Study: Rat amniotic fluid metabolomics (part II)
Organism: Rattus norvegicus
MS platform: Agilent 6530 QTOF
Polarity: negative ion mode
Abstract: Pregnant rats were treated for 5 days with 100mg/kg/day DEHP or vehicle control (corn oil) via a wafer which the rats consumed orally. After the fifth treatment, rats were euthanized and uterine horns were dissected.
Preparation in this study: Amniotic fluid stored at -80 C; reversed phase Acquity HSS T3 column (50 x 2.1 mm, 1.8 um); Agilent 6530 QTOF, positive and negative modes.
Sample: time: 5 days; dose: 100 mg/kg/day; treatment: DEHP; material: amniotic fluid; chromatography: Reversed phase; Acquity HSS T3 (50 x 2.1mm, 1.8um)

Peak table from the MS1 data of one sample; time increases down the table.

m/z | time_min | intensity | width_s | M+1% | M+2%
392.467 | 22.88 | 8.8e2 | 17 | - | -
373.236 | 22.88 | 3.0e3 | 3 | - | -
651.537 | 22.88 | 2.2e3 | 3 | - | -
518.154 | 22.88 | 1.8e3 | 2 | - | -
182.899 | 22.88 | 1.1e3 | 3 | - | -
503.182 | 22.89 | 1.3e3 | 8 | - | -
410.177 | 22.90 | 3.7e3 | 3 | - | -
267.233 | 22.90 | 2.8e3 | 3 | - | -
639.417 | 22.90 | 2.6e3 | 3 | - | -
559.470 | 22.90 | 2.1e3 | 3 | 48 | -
664.436 | 22.90 | 2.1e3 | 3 | - | -
689.432 | 22.90 | 1.2e3 | 5 | - | -
647.455 | 22.91 | 3.6e3 | 3 | 44 | -
655.403 | 22.91 | 3.0e3 | 3 | 43 | 75
401.170 | 22.91 | 2.8e3 | 2 | - | -
715.443 | 22.91 | 2.4e3 | 2 | 60 | -
485.210 | 22.91 | 2.2e3 | 2 | - | -
435.181 | 22.91 | 2.2e3 | 3 | - | -
646.427 | 22.91 | 1.9e3 | 2 | - | -
402.154 | 22.91 | 1.8e3 | 4 | - | -
468.181 | 22.91 | 1.8e3 | 2 | - | -
480.191 | 22.91 | 1.7e3 | 5 | - | -
426.174 | 22.91 | 1.7e3 | 3 | - | -
629.389 | 22.91 | 1.6e3 | 3 | 40 | -
613.523 | 22.91 | 1.6e3 | 3 | 59 | -
427.176 | 22.91 | 1.5e3 | 3 | - | -
379.159 | 22.91 | 1.5e3 | 8 | - | -
621.438 | 22.91 | 1.5e3 | 3 | - | -
609.152 | 22.91 | 1.5e3 | 3 | - | -
433.179 | 22.91 | 1.1e3 | 4 | - | -
752.401 | 22.91 | 1.1e3 | 3 | - | -
705.423 | 22.91 | 1.0e3 | 3 | - | -
537.150 | 22.91 | 1.0e3 | 4 | - | -
483.318 | 22.91 | 8.6e2 | 6 | - | -
547.181 | 22.92 | 3.2e3 | 3 | - | -
403.305 | 22.92 | 2.8e3 | 3 | - | -
407.183 | 22.92 | 2.1e3 | 2 | - | -
541.164 | 22.92 | 1.7e3 | 4 | - | -
615.168 | 22.92 | 1.7e3 | 4 | - | -
444.173 | 22.92 | 1.7e3 | 3 | - | -
677.136 | 22.92 | 1.3e3 | 3 | - | -
395.274 | 22.93 | 2.5e3 | 4 | - | -
719.124 | 22.93 | 1.1e3 | 3 | - | -
657.151 | 22.93 | 1.0e3 | 5 | - | -
475.181 | 22.93 | 9.4e2 | 5 | - | -
313.179 | 22.93 | 2.0e3 | 7 | - | -
405.296 | 22.93 | 8.8e2 | 3 | - | -
433.186 | 22.93 | 8.6e2 | 6 | - | -
471.157 | 22.94 | 3.7e3 | 9 | 27 | -
315.254 | 22.94 | 2.0e3 | 7 | - | -
470.172 | 22.94 | 9.9e2 | 4 | - | -
316.949 | 22.94 | 8.6e2 | 9 | - | -
389.222 | 22.95 | 3.1e3 | 2 | - | -
461.218 | 22.95 | 3.0e3 | 3 | - | -
481.190 | 22.95 | 1.8e3 | 8 | 45 | -
616.537 | 22.95 | 1.7e3 | 6 | - | -
385.253 | 22.95 | 1.4e3 | 6 | - | -
442.203 | 22.95 | 1.3e3 | 6 | - | -
398.176 | 22.95 | 1.0e3 | 5 | - | -
388.148 | 22.95 | 9.7e2 | 5 | - | -
498.187 | 22.95 | 9.0e2 | 8 | - | -
573.487 | 22.95 | 8.5e2 | 3 | - | -
397.126 | 22.95 | 8.5e2 | 6 | - | -
194.925 | 22.97 | 9.4e2 | 8 | - | -
477.301 | 22.98 | 3.6e3 | 3 | 35 | -
826.468 | 22.98 | 1.7e3 | 11 | 61 | -
518.154 | 22.98 | 2.9e3 | 9 | - | -
816.440 | 22.98 | 2.1e3 | 8 | 51 | 87
378.916 | 22.98 | 1.5e3 | 9 | - | -
446.211 | 22.98 | 1.2e3 | 5 | - | -
502.174 | 22.99 | 3.1e3 | 11 | 42 | -
399.210 | 22.99 | 2.1e3 | 3 | - | -
417.180 | 22.99 | 2.1e3 | 3 | - | -
467.196 | 22.99 | 1.5e3 | 3 | - | -
130.878 | 22.99 | 1.3e3 | 14 | - | -
817.438 | 22.99 | 1.2e3 | 11 | - | -
513.202 | 22.99 | 9.6e2 | 5 | - | -
956.987 | 22.99 | 8.8e2 | 5 | - | -
337.236 | 23.00 | 3.3e3 | 6 | - | -
419.172 | 23.00 | 1.3e3 | 2 | - | -
409.152 | 23.00 | 1.2e3 | 3 | - | -
148.934 | 23.00 | 1.1e3 | 10 | - | -
238.931 | 23.00 | 9.5e2 | 13 | - | -
460.229 | 23.00 | 8.7e2 | 4 | - | -
517.157 | 23.01 | 1.5e3 | 7 | - | -
519.159 | 23.01 | 1.0e3 | 8 | - | -
504.171 | 23.02 | 2.3e3 | 5 | - | -
375.253 | 23.02 | 1.1e3 | 3 | - | -
506.133 | 23.03 | 2.6e3 | 10 | - | -
512.202 | 23.03 | 2.4e3 | 12 | - | -
508.123 | 23.03 | 2.0e3 | 8 | - | -
514.193 | 23.03 | 1.2e3 | 21 | - | -
459.213 | 23.03 | 9.9e2 | 8 | - | -
510.126 | 23.03 | 8.6e2 | 7 | 47 | -
129.936 | 23.04 | 2.9e3 | 14 | - | -
102.953 | 23.04 | 2.7e3 | 6 | - | -
310.930 | 23.04 | 2.4e3 | 16 | - | -
378.918 | 23.04 | 2.1e3 | 15 | - | -
352.918 | 23.04 | 1.1e3 | 18 | - | -
102.934 | 23.05 | 3.2e3 | 6 | - | -
446.905 | 23.05 | 9.6e2 | 14 | - | -
482.876 | 23.06 | 1.0e3 | 13 | - | -
284.931 | 23.06 | 9.0e2 | 13 | - | -
115.953 | 23.07 | 1.2e3 | 19 | - | -
102.945 | 23.08 | 3.2e3 | 11 | - | -
425.266 | 23.08 | 1.8e3 | 2 | - | -
142.929 | 23.08 | 1.6e3 | 15 | - | -
295.263 | 23.08 | 1.4e3 | 4 | - | -
414.889 | 23.08 | 1.2e3 | 15 | - | -
508.876 | 23.08 | 1.4e3 | 13 | - | -
300.900 | 23.08 | 9.6e2 | 15 | - | -
205.841 | 23.09 | 2.5e3 | 5 | - | -
201.889 | 23.09 | 2.4e3 | 9 | - | -
203.886 | 23.09 | 1.6e3 | 10 | - | -
379.156 | 23.09 | 1.5e3 | 30 | - | -
184.899 | 23.09 | 1.1e3 | 10 | - | -
530.180 | 23.09 | 9.7e2 | 5 | - | -
368.890 | 23.09 | 9.3e2 | 11 | - | -
207.836 | 23.10 | 2.4e3 | 8 | - | -
372.901 | 23.10 | 1.7e3 | 14 | - | -
171.138 | 23.10 | 1.4e3 | 17 | - | -
207.924 | 23.10 | 9.7e2 | 17 | - | -
232.919 | 23.10 | 9.2e2 | 5 | - | -
119.908 | 23.11 | 3.0e3 | 14 | - | -
570.843 | 23.11 | 9.0e2 | 13 | - | -
174.870 | 23.12 | 1.1e3 | 18 | - | -
260.909 | 23.12 | 1.0e3 | 11 | - | -
284.876 | 23.12 | 9.1e2 | 2 | - | -
886.556 | 23.13 | 9.2e2 | 11 | - | -
173.926 | 23.13 | 3.9e3 | 14 | - | -
440.888 | 23.13 | 1.8e3 | 9 | - | -
611.166 | 23.16 | 1.8e3 | 5 | - | -
747.137 | 23.16 | 8.9e2 | 7 | - | -
457.221 | 23.17 | 3.7e3 | 5 | - | -
422.170 | 23.17 | 2.9e3 | 4 | - | -
425.160 | 23.17 | 2.2e3 | 5 | 34 | -
539.171 | 23.17 | 1.3e3 | 5 | - | -
440.155 | 23.18 | 3.0e3 | 3 | 33 | 59
487.226 | 23.18 | 2.8e3 | 4 | 25 | -
957.741 | 23.18 | 2.7e3 | 3 | 51 | -
437.198 | 23.18 | 2.6e3 | 4 | 37 | -
666.453 | 23.18 | 2.4e3 | 3 | - | -
398.215 | 23.18 | 2.2e3 | 4 | - | -
429.192 | 23.18 | 2.1e3 | 3 | 24 | -
889.755 | 23.18 | 2.1e3 | 3 | 70 | -
709.456 | 23.18 | 2.0e3 | 3 | 42 | -
418.160 | 23.18 | 1.9e3 | 3 | - | -
667.455 | 23.18 | 1.8e3 | 3 | - | -
647.476 | 23.18 | 1.6e3 | 3 | 61 | 50
460.179 | 23.18 | 1.5e3 | 3 | - | -
855.446 | 23.18 | 1.5e3 | 4 | 44 | -
737.449 | 23.18 | 1.4e3 | 3 | 53 | -
708.460 | 23.18 | 1.4e3 | 4 | - | -
932.749 | 23.18 | 1.4e3 | 3 | 68 | -
641.458 | 23.18 | 1.3e3 | 3 | - | -
777.438 | 23.18 | 1.1e3 | 3 | 53 | -
550.200 | 23.18 | 1.1e3 | 5 | - | -
400.186 | 23.18 | 9.6e2 | 3 | - | -
382.190 | 23.18 | 9.6e2 | 2 | - | -
715.470 | 23.18 | 9.1e2 | 3 | - | -
805.423 | 23.18 | 9.0e2 | 3 | - | -
462.168 | 23.18 | 8.9e2 | 4 | - | -
793.471 | 23.18 | 8.7e2 | 3 | - | -
409.208 | 23.18 | 3.1e3 | 4 | - | -
409.139 | 23.18 | 2.6e3 | 4 | - | -
415.133 | 23.18 | 2.6e3 | 4 | - | -
787.463 | 23.18 | 2.6e3 | 4 | 71 | -
907.727 | 23.18 | 2.4e3 | 3 | 67 | 62
471.187 | 23.18 | 2.2e3 | 5 | 33 | 43
567.534 | 23.18 | 1.8e3 | 4 | 45 | -
405.177 | 23.18 | 1.8e3 | 5 | - | -
725.491 | 23.18 | 1.8e3 | 3 | 51 | -
498.141 | 23.18 | 1.8e3 | 3 | - | -
781.447 | 23.18 | 1.6e3 | 3 | 38 | -
663.428 | 23.18 | 1.5e3 | 3 | 56 | -
509.112 | 23.18 | 1.3e3 | 4 | - | -
477.196 | 23.18 | 1.3e3 | 4 | - | -
519.143 | 23.18 | 1.1e3 | 4 | - | -
567.159 | 23.18 | 1.0e3 | 5 | 55 | -
415.220 | 23.18 | 9.9e2 | 4 | - | -
756.417 | 23.18 | 9.6e2 | 3 | - | -
446.191 | 23.19 | 3.1e3 | 4 | 39 | 45
470.199 | 23.19 | 2.7e3 | 5 | - | -
393.270 | 23.19 | 2.3e3 | 5 | - | -
482.211 | 23.19 | 2.0e3 | 4 | - | -
517.151 | 23.19 | 1.8e3 | 5 | - | -
381.256 | 23.19 | 1.5e3 | 8 | - | -
507.113 | 23.19 | 1.4e3 | 5 | - | -
849.432 | 23.19 | 1.3e3 | 4 | - | -
755.412 | 23.19 | 1.2e3 | 3 | - | -
442.235 | 23.19 | 1.1e3 | 5 | - | -
917.418 | 23.19 | 1.1e3 | 3 | - | -
492.361 | 23.19 | 1.0e3 | 19 | - | -
549.198 | 23.20 | 3.5e3 | 5 | - | -
379.263 | 23.20 | 2.5e3 | 5 | - | -
543.178 | 23.20 | 2.4e3 | 4 | 33 | -
617.183 | 23.20 | 1.9e3 | 6 | 33 | -
499.177 | 23.20 | 1.7e3 | 5 | 37 | -
591.181 | 23.20 | 1.0e3 | 5 | - | -
555.209 | 23.20 | 9.8e2 | 5 | - | -
